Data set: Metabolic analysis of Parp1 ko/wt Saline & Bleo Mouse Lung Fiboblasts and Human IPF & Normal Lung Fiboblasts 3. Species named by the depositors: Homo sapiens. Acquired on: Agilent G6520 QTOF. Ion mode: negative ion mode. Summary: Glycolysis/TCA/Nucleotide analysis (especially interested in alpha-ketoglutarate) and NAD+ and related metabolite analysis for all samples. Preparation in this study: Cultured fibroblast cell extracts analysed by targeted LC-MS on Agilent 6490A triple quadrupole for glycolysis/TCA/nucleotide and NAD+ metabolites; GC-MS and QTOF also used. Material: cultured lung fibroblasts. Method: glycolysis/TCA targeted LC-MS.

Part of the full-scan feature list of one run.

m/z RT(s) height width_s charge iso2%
305.021 308 1.2e3 31 - -
151.048 310 1.0e3 9 - -
274.051 313 1.2e3 214 - -
284.267 318 1.6e3 24 - -
880.020 319 1.6e4 15 1 6
959.983 319 3.0e3 15 1 -
171.137 319 2.0e3 85 - -
1176.233 319 1.9e3 7 1 -
856.978 319 1.8e3 18 - -
1005.971 319 1.8e3 19 1 -
305.018 319 1.6e3 8 - -
1062.018 319 1.6e3 12 1 -
1031.014 319 1.3e3 41 - -
1046.007 319 1.2e3 11 - -
303.231 319 1.1e3 10 - -
223.018 319 1.0e3 18 - -
941.003 320 1.7e3 9 - -
693.971 320 1.6e3 10 - -
305.246 320 1.6e3 8 - -
785.977 320 1.5e3 7 - -
715.973 320 1.2e3 17 - -
999.017 320 1.0e3 16 - -
805.984 321 1.8e5 7 1 2
1040.038 321 1.8e5 6 1 5
727.991 321 2.7e4 6 1 -
261.059 321 1.5e4 6 1 -
896.015 321 1.2e4 7 1 -
151.053 321 8.1e3 8 - -
827.984 321 7.9e3 6 1 -
581.956 321 6.5e3 6 - -
978.977 321 2.0e3 16 - -
481.964 321 2.0e3 4 - -
121.038 321 1.7e3 9 - -
357.930 321 1.7e3 7 - -
1090.038 321 1.6e3 4 - -
603.958 321 1.4e3 11 - -
1092.139 321 1.3e3 6 - -
253.216 321 1.2e3 76 - -
593.975 321 1.2e3 7 - -
232.924 321 1.1e3 4 - -
989.012 321 1.1e3 10 - -
796.020 321 1.0e3 23 - -
208.933 322 2.4e3 101 - -
208.072 325 1.2e3 24 - -
274.053 327 1.0e3 6 - -
232.922 332 1.0e3 14 - -
241.216 333 1.9e3 136 - -
176.987 333 1.3e3 23 - -
134.895 336 1.2e3 8 - -
157.122 343 2.9e3 300 - -
258.921 346 1.5e3 24 - -
274.053 352 1.1e3 33 - -
417.071 357 1.1e3 29 - -
116.971 357 1.0e3 41 - -
258.921 363 1.4e3 64 - -
143.107 368 1.6e3 257 - -
274.051 374 1.3e3 111 - -
258.918 382 1.1e3 7 - -
176.992 384 1.1e3 9 - -
281.247 387 1.5e3 69 - -
116.973 388 1.0e3 12 - -
253.214 390 1.3e3 16 - -
210.931 396 1.0e3 43 - -
263.052 404 1.4e3 42 - -
176.988 406 1.1e3 73 - -
129.091 411 1.0e3 21 - -
121.029 413 1.3e3 10 - -
121.033 414 1.3e3 43 - -
248.042 417 1.7e3 149 - -
263.056 419 1.0e3 7 - -
271.084 419 1.0e3 22 - -
285.100 420 2.5e3 66 - -
305.018 421 1.0e3 34 - -
896.014 422 7.4e3 6 1 -
959.975 422 2.6e3 148 - -
715.971 422 1.3e3 21 - -
253.216 426 1.1e3 13 - -
299.004 428 1.1e3 23 - -
121.033 445 1.4e3 11 - -
151.051 446 1.1e3 12 - -
235.179 446 1.0e3 68 - -
693.971 446 1.0e3 36 - -
263.054 451 1.2e3 20 - -
208.071 455 1.3e3 143 - -
235.177 456 1.1e3 26 - -
176.046 458 1.4e3 7 - -
263.050 459 1.4e3 6 - -
1031.014 460 1.1e3 122 - -
1008.002 460 1.1e3 63 - -
121.030 465 1.2e3 18 - -
983.997 467 2.0e3 152 - -
263.054 470 1.3e3 15 - -
281.247 474 1.7e3 259 - -
121.031 476 1.1e3 25 - -
263.052 481 1.3e3 78 - -
176.987 481 1.1e3 48 - -
959.968 482 1.5e3 10 - -
299.001 488 1.0e3 46 - -
208.933 490 1.9e3 125 - -
284.267 491 1.6e3 204 - -
223.021 491 1.0e3 22 - -
285.100 500 2.3e3 88 - -
258.922 502 1.3e3 15 - -
285.097 504 2.3e3 10 - -
176.042 504 1.3e3 8 - -
176.986 506 1.1e3 29 - -
299.003 518 1.0e3 13 - -
143.106 521 1.4e3 158 - -
176.046 523 1.2e3 12 - -
258.922 524 1.2e3 15 - -
728.994 525 1.0e3 69 - -
274.052 527 1.5e3 30 - -
176.044 540 1.5e3 36 - -
121.031 542 1.1e3 56 - -
124.006 547 2.9e3 22 - -
227.201 548 1.6e3 276 - -
299.002 549 1.1e3 18 - -
908.046 552 1.5e3 13 - -
253.215 554 1.3e3 31 - -
210.930 554 1.1e3 61 - -
256.235 556 2.5e3 208 - -
249.035 557 4.9e3 231 1 -
235.180 558 1.0e3 84 - -
305.020 559 1.1e3 57 - -
285.099 562 2.3e3 34 - -
171.137 564 1.1e3 8 - -
263.050 571 1.3e3 23 - -
121.031 571 1.3e3 22 - -
208.072 573 1.2e3 11 - -
116.971 576 1.3e3 56 - -
305.017 577 1.2e3 27 - -
274.051 583 1.3e3 65 - -
130.086 586 1.0e3 38 - -
248.042 588 1.7e3 137 - -
285.099 591 2.0e3 55 - -
208.071 596 1.2e3 25 - -
258.920 597 1.2e3 36 - -
176.986 600 1.1e3 33 - -
154.944 601 1.3e3 12 - -
145.060 604 1.4e3 16 - -
263.050 609 1.1e3 16 - -
299.005 610 1.0e3 8 - -
1031.014 614 1.2e3 97 - -
171.137 616 1.7e3 63 - -
305.019 617 1.3e3 17 - -
274.051 626 1.6e3 37 - -
227.201 629 1.2e3 79 - -
284.265 629 1.1e3 18 - -
116.972 630 1.2e3 28 - -
780.025 631 1.3e3 24 - -
281.248 634 1.3e3 14 - -
983.998 638 1.3e3 18 - -
210.932 638 1.1e3 41 - -
121.032 638 1.0e3 50 - -
345.086 639 1.1e3 93 - -
248.042 641 1.6e3 84 - -
210.930 641 1.3e3 6 - -
305.022 642 1.1e3 43 - -
284.267 648 1.3e3 45 - -
263.052 653 1.2e3 95 - -
285.100 655 1.7e3 38 - -
176.042 662 1.1e3 16 - -
223.020 663 1.0e3 6 - -
256.236 665 2.3e3 78 - -
176.045 670 1.1e3 29 - -
193.053 676 1.5e3 27 - -
984.002 680 1.3e3 101 - -
959.977 681 1.3e3 79 - -
241.214 687 1.3e3 12 - -
143.107 687 1.3e3 109 - -
193.053 690 1.3e3 66 - -
241.216 696 1.3e3 26 - -
248.043 699 1.3e3 32 - -
121.031 701 1.2e3 50 - -
274.051 703 1.5e3 71 - -
330.919 711 1.0e3 48 - -
996.278 711 9.9e2 5 - -
241.216 726 1.3e3 113 - -
285.100 732 1.3e3 37 - -
134.895 732 1.2e3 19 - -
134.893 733 1.5e3 147 - -
176.045 733 1.1e3 14 - -
207.069 736 3.5e3 383 1 -
984.014 738 1.0e3 12 - -
281.247 742 1.2e3 177 - -
248.043 749 1.3e3 84 - -
256.235 750 2.2e3 13 - -
959.987 758 1.0e3 8 - -
232.926 761 1.2e3 7 - -
258.920 762 1.5e3 148 - -
285.099 762 1.5e3 9 - -
755.982 766 1.2e3 51 - -
330.917 767 1.1e3 109 - -
249.037 769 3.6e3 10 - -
284.267 772 1.5e3 97 - -
274.051 777 1.4e3 62 - -
249.035 779 4.4e3 21 - -
256.233 779 1.8e3 22 - -
143.106 785 1.1e3 55 - -
249.035 788 3.6e3 123 - -
154.946 791 1.9e3 99 - -
285.099 791 1.2e3 81 - -
116.972 792 1.1e3 34 - -
984.010 795 1.2e3 51 - -
193.053 797 1.1e3 44 - -
261.057 799 2.1e3 71 1 -
284.265 804 1.1e3 41 - -
256.235 807 2.1e3 318 - -
258.922 810 1.2e3 8 - -
157.122 811 1.7e3 214 - -
143.107 813 1.2e3 51 - -
171.138 816 1.1e3 20 - -
248.043 831 1.1e3 37 - -
154.946 836 2.1e3 49 - -
258.919 839 1.6e3 53 - -
174.954 843 1.0e3 36 - -
284.269 844 1.0e3 10 - -
217.002 850 4.3e3 443 1 -
258.922 858 1.3e3 9 - -
487.285 863 1.0e3 43 - -
285.101 864 1.0e3 17 - -
959.977 865 1.4e3 80 - -
258.921 869 1.4e3 18 - -
174.956 870 1.2e3 11 - -
325.018 872 1.2e3 82 - -
261.059 873 1.5e3 8 - -
284.267 873 1.3e3 96 - -
984.000 875 1.2e3 53 - -
241.213 878 1.0e3 11 - -
285.096 878 1.0e3 12 - -
174.954 884 1.7e3 45 - -
959.979 889 1.2e3 22 - -
325.015 890 1.1e3 20 - -
241.216 900 1.1e3 51 - -
487.284 902 1.1e3 32 - -
234.921 903 1.6e3 54 - -
258.920 903 1.2e3 20 - -
984.005 904 1.1e3 40 - -
325.017 912 1.4e3 91 - -
258.920 919 1.7e3 44 - -
233.924 925 1.2e3 46 - -
984.009 926 1.2e3 32 - -
281.249 926 1.1e3 25 - -
755.983 927 1.0e3 57 - -
312.910 933 1.0e3 10 - -
233.924 934 1.3e3 60 - -
174.954 934 1.0e3 36 - -
364.888 937 1.2e3 70 - -
287.910 941 1.0e3 69 - -
249.030 944 2.3e3 17 - -
959.979 944 1.2e3 34 - -
286.911 946 4.8e3 100 - -
706.993 947 2.0e3 148 - -
807.989 948 1.7e3 46 - -
605.993 948 1.5e3 10 - -
234.923 956 1.4e3 39 - -
288.908 960 2.7e3 175 - -
292.890 960 1.1e3 28 - -
249.030 962 2.4e3 15 - -
119.134 963 1.1e3 7 - -
234.921 964 1.8e3 68 - -
284.269 970 1.0e3 10 - -
286.911 975 5.5e3 289 - -
134.894 977 1.5e3 25 - -
983.998 977 1.1e3 24 - -
258.922 978 1.6e3 19 - -
261.057 978 1.3e3 91 - -
307.079 981 1.1e3 28 - -
249.034 982 1.9e3 66 - -
241.216 982 1.1e3 86 - -
292.887 985 1.1e3 11 - -
984.011 985 1.0e3 9 - -
306.075 986 8.6e3 29 - -
134.893 989 1.6e3 57 - -
292.892 994 1.1e3 39 - -
364.887 995 1.1e3 45 - -
209.933 995 1.0e3 28 - -
959.975 996 1.3e3 53 - -
336.897 997 1.1e3 18 - -
258.920 1001 1.9e3 76 - -
233.923 1005 1.6e3 46 - -
233.925 1009 1.1e3 7 - -
136.935 1010 1.1e3 52 - -
285.102 1010 1.0e3 23 - -
234.923 1020 1.4e3 17 - -
336.896 1020 1.2e3 43 - -
187.097 1020 1.1e3 17 - -
171.137 1022 1.0e3 77 - -
780.026 1024 1.5e3 85 - -
209.935 1026 1.3e3 14 - -
133.012 1027 1.6e3 18 - -
288.913 1030 1.8e3 9 - -
194.908 1030 1.2e3 8 - -
256.236 1032 1.7e3 59 - -
261.057 1032 1.5e3 47 - -
1042.043 1034 1.1e3 13 - -
259.021 1039 7.7e3 16 1 -
284.267 1049 1.2e3 76 - -
285.100 1049 1.1e3 9 - -
234.922 1052 1.3e3 13 - -
121.030 1057 1.8e3 22 - -
292.890 1057 1.1e3 57 - -
330.918 1059 1.2e3 138 - -
165.019 1063 1.5e3 18 - -
336.898 1065 1.3e3 48 - -
209.934 1069 1.2e3 70 - -
112.936 1071 2.3e3 15 - -
364.888 1071 1.1e3 85 - -
234.920 1073 1.4e3 90 - -
312.903 1075 1.3e3 7 - -
984.013 1075 1.0e3 27 - -
174.951 1076 2.5e3 32 - -
487.278 1076 1.1e3 9 - -
336.894 1079 1.1e3 17 - -
241.216 1083 1.0e3 99 - -
249.035 1085 1.5e3 84 - -
292.892 1086 1.1e3 13 - -
256.235 1088 1.6e3 36 - -
136.935 1088 1.5e3 52 - -
998.015 1089 1.6e3 59 - -
984.003 1091 1.3e3 82 - -
195.904 1100 3.1e3 18 - -
134.894 1101 2.0e4 17 1 35
272.882 1101 5.2e3 19 - -
116.928 1101 3.0e3 17 - -
136.931 1101 1.6e3 25 - -
194.905 1102 1.9e4 19 1 9
132.898 1102 1.3e3 19 - -
285.098 1102 1.1e3 49 - -
176.894 1103 3.0e3 18 - -
350.858 1105 1.3e3 20 - -
273.882 1105 1.2e3 20 - -
174.952 1110 1.6e3 32 - -
984.010 1119 1.3e3 19 - -
364.889 1121 1.0e3 10 - -
336.896 1123 1.6e3 25 - -
364.885 1124 1.1e3 8 - -
234.921 1128 1.5e3 40 - -
312.906 1129 1.5e3 189 - -
292.889 1129 1.1e3 20 - -
272.883 1130 1.4e3 15 - -
343.072 1134 4.3e3 22 1 -
175.043 1136 5.7e3 11 - -
336.900 1136 1.5e3 16 - -
310.900 1137 1.1e3 56 - -
209.933 1142 1.1e3 46 - -
312.905 1146 1.6e3 33 - -
275.017 1147 1.0e3 13 - -
174.951 1148 1.4e3 7 - -
372.971 1153 1.4e3 6 - -
191.019 1155 1.1e4 20 1 -
197.039 1157 2.6e3 20 - -
959.980 1157 1.4e3 88 1 -
294.992 1158 2.7e3 16 - -
261.058 1159 1.5e3 172 - -
372.968 1159 1.4e3 13 - -
896.015 1160 1.2e3 74 1 -
983.996 1160 1.0e3 4 - -
287.911 1165 1.1e3 19 - -
312.907 1169 1.9e3 24 - -
984.006 1169 1.4e3 24 - -
343.074 1169 1.0e3 29 - -
285.099 1170 1.1e3 86 - -
174.952 1172 1.5e3 9 - -
234.923 1172 1.4e3 17 - -
857.974 1172 1.1e3 64 - -
207.068 1174 4.0e3 113 - -
249.034 1176 1.3e3 16 - -
336.896 1178 1.7e3 53 - -
134.893 1185 1.5e3 42 - -
249.032 1188 1.1e3 9 - -
157.122 1190 1.5e3 59 - -
312.904 1192 1.7e3 6 - -
257.925 1193 1.1e3 15 - -
984.003 1196 1.2e3 44 - -
336.898 1197 1.8e3 14 - -
249.037 1201 1.3e3 18 - -
426.019 1202 1.1e3 17 - -
287.911 1204 1.1e3 100 - -
336.894 1207 1.9e3 7 - -
173.956 1207 1.6e3 132 - -
249.033 1208 1.3e3 6 - -
234.921 1210 1.4e3 26 - -
857.974 1217 1.2e3 180 - -
364.888 1219 1.4e3 116 - -
234.920 1219 1.1e3 5 - -
233.924 1220 1.5e3 203 - -
207.071 1221 3.1e3 9 - -
288.909 1222 2.7e3 359 - -
232.924 1224 8.0e3 766 - -
487.283 1231 1.5e3 430 - -
209.934 1231 1.3e3 62 - -
249.037 1232 1.6e3 108 - -
312.907 1233 2.2e3 59 - -
119.135 1233 1.0e3 20 - -
338.988 1235 3.5e3 22 - -
959.982 1240 1.3e3 33 - -
157.121 1252 1.1e3 10 - -
286.911 1253 4.8e3 354 - -
292.891 1253 1.1e3 127 - -
